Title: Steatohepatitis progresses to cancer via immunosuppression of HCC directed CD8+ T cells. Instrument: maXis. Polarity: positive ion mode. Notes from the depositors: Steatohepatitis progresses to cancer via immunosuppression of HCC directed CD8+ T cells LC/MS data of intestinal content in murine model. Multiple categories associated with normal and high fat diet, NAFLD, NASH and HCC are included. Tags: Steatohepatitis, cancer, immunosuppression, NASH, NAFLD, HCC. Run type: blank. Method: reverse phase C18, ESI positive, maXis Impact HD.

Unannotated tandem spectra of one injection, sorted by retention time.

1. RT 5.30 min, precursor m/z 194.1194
194.120 <1.00> 135.048 <0.23> 188.978 <0.15> 184.017 <0.15> 107.067 <0.12> 89.064 <0.11> 171.031 <0.11> 181.098 <0.11> 151.949 <0.10> 109.100 <0.09> 176.051 <0.09> 167.026 <0.09> 119.090 <0.07> 148.992 <0.07> 149.017 <0.07> 154.963 <0.06> 143.001 <0.06>

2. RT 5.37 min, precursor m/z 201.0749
201.074 <1.00> 181.987 <0.13> 177.018 <0.12> 178.116 <0.11> 160.950 <0.10> 177.983 <0.08> 76.925 <0.05>

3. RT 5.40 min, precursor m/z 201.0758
201.074 <1.00> 159.963 <0.17> 177.957 <0.14> 160.095 <0.12> 177.017 <0.12> 141.058 <0.11> 158.975 <0.10> 195.975 <0.10> 76.925 <0.10> 116.979 <0.10> 132.990 <0.10> 176.984 <0.09> 192.055 <0.08> 183.099 <0.05>

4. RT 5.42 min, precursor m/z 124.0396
124.040 <1.00> 112.018 <0.06>

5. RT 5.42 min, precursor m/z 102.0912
88.023 <1.00> 97.029 <0.80> 79.017 <0.23> 91.021 <0.14> 85.031 <0.13> 88.111 <0.06>

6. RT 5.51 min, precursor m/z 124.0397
124.039 <1.00> 120.980 <0.03>

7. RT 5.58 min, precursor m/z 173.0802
173.080 <1.00> 132.002 <0.19> 150.014 <0.19> 161.067 <0.09> 97.096 <0.08> 149.002 <0.07> 161.053 <0.07> 109.024 <0.06> 143.968 <0.06> 149.936 <0.06> 130.060 <0.05> 131.930 <0.05> 90.901 <0.05> 134.083 <0.05> 163.054 <0.05>

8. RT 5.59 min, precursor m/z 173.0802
173.080 <1.00> 150.013 <0.28> 132.004 <0.16> 97.101 <0.05> 156.066 <0.05> 159.798 <0.05> 111.114 <0.05> 167.018 <0.04> 130.997 <0.04>

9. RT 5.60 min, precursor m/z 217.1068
217.105 <1.00> 193.008 <0.20> 194.997 <0.19> 183.058 <0.18> 185.154 <0.15> 123.119 <0.10> 172.132 <0.09> 131.084 <0.09> 173.990 <0.08> 174.954 <0.05>

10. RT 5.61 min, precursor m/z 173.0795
173.080 <1.00> 150.015 <0.10> 88.016 <0.08> 140.047 <0.06> 102.967 <0.06> 132.004 <0.06> 143.074 <0.06> 155.102 <0.05> 117.067 <0.05> 129.097 <0.05> 131.926 <0.03>

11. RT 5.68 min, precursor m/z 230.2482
230.251 <1.00> 175.132 <0.16> 109.099 <0.12> 193.087 <0.12> 97.097 <0.12> 104.128 <0.11> 157.122 <0.11> 189.091 <0.10> 153.984 <0.09> 191.024 <0.09> 195.030 <0.08> 158.122 <0.08> 195.809 <0.07> 136.932 <0.07> 212.234 <0.06>

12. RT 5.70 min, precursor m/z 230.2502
230.249 <1.00> 157.122 <0.41> 139.114 <0.19> 211.060 <0.17> 101.057 <0.16> 206.033 <0.16> 212.262 <0.15> 212.237 <0.13> 75.027 <0.12> 117.974 <0.11> 165.163 <0.11> 187.976 <0.10>

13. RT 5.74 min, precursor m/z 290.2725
290.274 <1.00> 122.083 <0.11> 228.070 <0.08> 141.975 <0.07> 262.987 <0.07> 91.074 <0.06> 247.067 <0.06> 235.090 <0.06> 175.083 <0.06> 256.940 <0.06> 249.024 <0.06> 118.086 <0.05> 244.080 <0.05> 237.992 <0.05> 242.228 <0.05> 170.996 <0.05> 243.012 <0.05> 288.255 <0.04>

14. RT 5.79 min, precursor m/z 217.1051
217.106 <1.00> 149.016 <0.09> 194.986 <0.09> 175.993 <0.08> 121.026 <0.08> 213.956 <0.07> 139.112 <0.06> 176.997 <0.06> 195.005 <0.06> 215.124 <0.05> 167.030 <0.05> 174.009 <0.03> 83.085 <0.03>

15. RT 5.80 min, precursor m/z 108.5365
87.004 <1.00> 96.010 <0.84> 86.005 <0.16> 107.022 <0.14> 88.005 <0.14> 106.036 <0.11> 95.011 <0.07> 87.071 <0.05>

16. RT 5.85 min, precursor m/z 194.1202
194.118 <1.00> 135.044 <0.23> 120.086 <0.15> 162.063 <0.11> 172.064 <0.11> 179.090 <0.11> 121.032 <0.08> 167.027 <0.08> 133.084 <0.07> 175.032 <0.07> 167.091 <0.06> 88.951 <0.05> 152.986 <0.05>

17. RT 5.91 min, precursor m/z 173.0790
173.079 <1.00> 150.020 <0.25> 107.026 <0.11> 161.065 <0.09> 104.009 <0.07> 132.004 <0.05> 131.927 <0.05>

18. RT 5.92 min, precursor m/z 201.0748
201.073 <1.00> 107.059 <0.18> 117.023 <0.17> 81.070 <0.13> 132.986 <0.13> 187.106 <0.11> 176.973 <0.09> 165.166 <0.07> 179.984 <0.06>

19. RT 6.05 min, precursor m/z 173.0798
173.080 <1.00> 150.017 <0.19> 162.119 <0.06> 137.099 <0.05> 162.009 <0.05> 149.939 <0.05> 128.109 <0.04> 151.020 <0.04> 155.107 <0.04> 155.003 <0.03> 131.999 <0.03> 139.111 <0.03>

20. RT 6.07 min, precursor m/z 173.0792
173.078 <1.00> 150.016 <0.20> 102.995 <0.05> 131.929 <0.05> 114.053 <0.05> 132.007 <0.04> 133.924 <0.04> 98.104 <0.04> 128.107 <0.04> 145.015 <0.03>

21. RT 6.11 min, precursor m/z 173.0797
173.079 <1.00> 150.015 <0.23> 130.062 <0.06> 139.076 <0.06> 152.041 <0.06> 132.007 <0.06> 132.105 <0.06> 122.021 <0.05> 115.076 <0.04> 101.043 <0.04>

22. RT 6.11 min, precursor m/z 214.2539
214.256 <1.00> 143.998 <0.17> 111.078 <0.16> 170.049 <0.12> 125.986 <0.11> 192.130 <0.10> 158.022 <0.09> 131.092 <0.08> 130.069 <0.07> 172.993 <0.04>

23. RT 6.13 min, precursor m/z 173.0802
173.078 <1.00> 150.016 <0.16> 132.002 <0.12> 155.978 <0.06> 141.065 <0.06> 100.074 <0.05> 130.059 <0.05> 168.022 <0.04> 127.112 <0.04> 162.998 <0.04> 130.908 <0.03>

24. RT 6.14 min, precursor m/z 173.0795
173.080 <1.00> 150.014 <0.18> 131.124 <0.04> 94.992 <0.04> 115.008 <0.04> 155.109 <0.04> 151.940 <0.03> 145.139 <0.03> 149.941 <0.03> 157.086 <0.03> 131.912 <0.02> 157.129 <0.02> 92.947 <0.02> 99.052 <0.02>

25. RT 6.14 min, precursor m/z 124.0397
124.040 <1.00> 99.950 <0.03>

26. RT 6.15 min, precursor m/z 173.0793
173.080 <1.00> 150.016 <0.32> 152.060 <0.06> 151.018 <0.05> 161.066 <0.05> 164.024 <0.05> 131.027 <0.05> 165.021 <0.04>

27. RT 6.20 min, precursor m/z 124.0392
124.041 <1.00> 84.961 <0.04>

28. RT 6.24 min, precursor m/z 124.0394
124.040 <1.00> 124.085 <0.26> 123.054 <0.16> 124.015 <0.02>

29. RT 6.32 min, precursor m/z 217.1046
217.107 <1.00> 151.910 <0.12> 199.037 <0.12> 207.131 <0.10> 200.094 <0.08> 155.994 <0.07> 177.828 <0.07> 177.011 <0.07> 134.967 <0.07> 131.005 <0.06> 169.990 <0.05> 189.135 <0.04>

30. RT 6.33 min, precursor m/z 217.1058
217.106 <1.00> 206.031 <0.15> 116.998 <0.08> 200.070 <0.08> 149.019 <0.08> 171.984 <0.08> 195.026 <0.07> 174.105 <0.07> 191.023 <0.06> 123.083 <0.06> 151.939 <0.06> 158.017 <0.06> 175.028 <0.05>

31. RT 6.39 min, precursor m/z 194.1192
194.120 <1.00> 117.091 <0.10> 152.951 <0.10> 121.098 <0.08> 131.089 <0.08> 143.084 <0.08> 167.070 <0.07> 107.034 <0.05> 179.133 <0.05> 135.043 <0.05> 151.073 <0.05> 159.063 <0.05> 89.059 <0.04>

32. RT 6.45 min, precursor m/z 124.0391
124.041 <1.00> 115.962 <0.04> 83.051 <0.03>

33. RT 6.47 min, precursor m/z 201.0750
201.076 <1.00> 87.034 <0.17> 84.957 <0.10> 132.987 <0.09> 179.128 <0.09> 167.072 <0.08> 177.979 <0.07> 183.134 <0.05>

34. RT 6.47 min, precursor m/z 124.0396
124.041 <1.00> 80.050 <0.05> 95.076 <0.04>

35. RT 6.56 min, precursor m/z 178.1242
178.125 <1.00> 119.047 <0.27> 149.011 <0.13> 167.027 <0.10> 101.012 <0.09> 176.122 <0.07> 102.968 <0.07> 131.002 <0.05> 163.095 <0.05>

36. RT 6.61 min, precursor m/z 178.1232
178.125 <1.00> 131.002 <0.33> 157.081 <0.19> 149.018 <0.17> 119.051 <0.09> 91.054 <0.09> 150.012 <0.07> 151.097 <0.04>

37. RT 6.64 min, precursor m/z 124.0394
124.039 <1.00> 83.058 <0.04>

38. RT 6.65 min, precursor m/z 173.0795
173.079 <1.00> 150.017 <0.18> 132.002 <0.06> 144.002 <0.06> 126.094 <0.05> 112.040 <0.05> 131.001 <0.05> 171.062 <0.05> 157.122 <0.04> 116.054 <0.02>

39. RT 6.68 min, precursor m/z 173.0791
173.080 <1.00> 132.000 <0.10> 130.063 <0.08> 126.049 <0.07> 150.061 <0.06> 148.027 <0.06> 157.012 <0.05> 84.961 <0.05> 126.974 <0.04> 132.958 <0.04> 150.016 <0.04> 130.159 <0.03> 131.929 <0.03>

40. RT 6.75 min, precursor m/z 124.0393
124.041 <1.00> 113.964 <0.15> 79.055 <0.07> 111.038 <0.05> 77.985 <0.04> 96.035 <0.04> 99.945 <0.04>

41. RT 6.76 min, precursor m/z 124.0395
124.037 <1.00> 107.053 <0.03>

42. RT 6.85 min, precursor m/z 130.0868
130.089 <1.00> 86.096 <0.35> 117.008 <0.09> 75.027 <0.09>

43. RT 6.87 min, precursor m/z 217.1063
217.106 <1.00> 157.125 <0.19> 197.991 <0.12> 172.064 <0.12> 198.114 <0.11> 198.022 <0.11> 214.024 <0.10> 202.145 <0.10> 149.025 <0.09> 194.059 <0.08> 107.085 <0.08> 175.076 <0.08> 134.883 <0.07> 176.955 <0.07> 130.928 <0.06> 206.127 <0.06> 131.002 <0.06> 133.929 <0.05>

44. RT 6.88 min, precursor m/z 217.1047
217.106 <1.00> 195.026 <0.21> 151.941 <0.09> 127.077 <0.09> 162.992 <0.09> 177.960 <0.09> 185.108 <0.09> 201.107 <0.08> 151.981 <0.07> 170.982 <0.07> 176.075 <0.07> 193.098 <0.07> 90.971 <0.06> 161.018 <0.06> 175.010 <0.05> 133.927 <0.04>

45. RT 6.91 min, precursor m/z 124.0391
124.041 <1.00> 97.027 <0.04> 79.018 <0.04> 96.043 <0.03> 80.045 <0.03>

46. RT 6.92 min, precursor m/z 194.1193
194.120 <1.00> 135.044 <0.15> 156.999 <0.08> 133.086 <0.06> 170.012 <0.06> 89.058 <0.06> 149.014 <0.06> 157.148 <0.06> 177.008 <0.05> 177.116 <0.05> 134.963 <0.04> 154.952 <0.04> 170.951 <0.04>

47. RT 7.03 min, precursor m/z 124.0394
124.040 <1.00> 124.085 <0.19> 123.092 <0.18> 123.023 <0.06> 123.049 <0.06>

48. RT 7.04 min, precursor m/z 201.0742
201.076 <1.00> 168.084 <0.11> 146.961 <0.09> 98.973 <0.08> 177.976 <0.06> 193.006 <0.06> 117.959 <0.05>

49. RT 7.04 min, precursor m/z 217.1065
217.107 <1.00> 149.016 <0.15> 178.011 <0.10> 197.123 <0.10> 189.106 <0.09> 194.006 <0.09> 126.062 <0.09> 167.026 <0.09> 176.999 <0.09> 157.098 <0.07> 215.092 <0.07>

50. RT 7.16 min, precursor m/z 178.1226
178.126 <1.00> 119.048 <0.17> 148.997 <0.12> 160.059 <0.11> 82.980 <0.09> 130.999 <0.09> 120.049 <0.08>

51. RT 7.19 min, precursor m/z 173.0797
173.079 <1.00> 150.014 <0.12> 96.086 <0.04> 149.943 <0.04> 154.923 <0.04> 131.043 <0.03> 143.993 <0.03> 104.007 <0.03> 152.165 <0.02> 149.009 <0.02>

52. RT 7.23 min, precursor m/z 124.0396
124.041 <1.00> 106.007 <0.05> 96.042 <0.04> 82.064 <0.04> 84.055 <0.03> 101.022 <0.02> 86.971 <0.02>

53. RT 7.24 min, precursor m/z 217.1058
217.107 <1.00> 195.025 <0.17> 194.122 <0.09> 146.101 <0.08> 202.097 <0.08> 215.126 <0.07> 159.007 <0.07> 176.971 <0.06> 151.977 <0.05>

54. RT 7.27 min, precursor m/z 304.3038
304.300 <1.00> 91.058 <0.19> 212.232 <0.16> 290.135 <0.11> 126.021 <0.11> 112.993 <0.10> 234.938 <0.09> 252.050 <0.08> 175.036 <0.08> 262.068 <0.08> 247.085 <0.07> 149.010 <0.07> 173.009 <0.07> 263.006 <0.07> 89.060 <0.07> 218.956 <0.06> 92.057 <0.06> 269.030 <0.06>

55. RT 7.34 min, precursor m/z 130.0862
130.084 <1.00> 86.095 <0.28> 110.025 <0.22> 113.954 <0.12> 75.023 <0.09>

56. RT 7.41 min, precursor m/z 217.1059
217.106 <1.00> 164.975 <0.14> 201.149 <0.13> 213.040 <0.11> 134.962 <0.10> 167.024 <0.10> 134.014 <0.09> 80.949 <0.08> 174.951 <0.08> 136.882 <0.07> 157.121 <0.06> 177.006 <0.06> 203.960 <0.06> 123.079 <0.05> 149.012 <0.05>

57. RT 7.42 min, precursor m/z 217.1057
217.106 <1.00> 177.008 <0.14> 105.070 <0.11> 93.882 <0.10> 200.982 <0.10> 197.982 <0.09> 195.015 <0.09> 169.014 <0.08> 167.026 <0.07> 176.989 <0.07> 161.023 <0.05>

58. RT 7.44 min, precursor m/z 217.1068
217.107 <1.00> 139.034 <0.10> 215.099 <0.10> 119.066 <0.07> 174.960 <0.07>

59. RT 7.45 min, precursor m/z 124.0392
124.039 <1.00> 124.087 <0.37> 123.052 <0.16> 123.093 <0.08> 123.113 <0.03>

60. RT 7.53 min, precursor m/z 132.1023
86.096 <1.00> 132.100 <0.78> 113.962 <0.18> 84.070 <0.05> 122.021 <0.04>
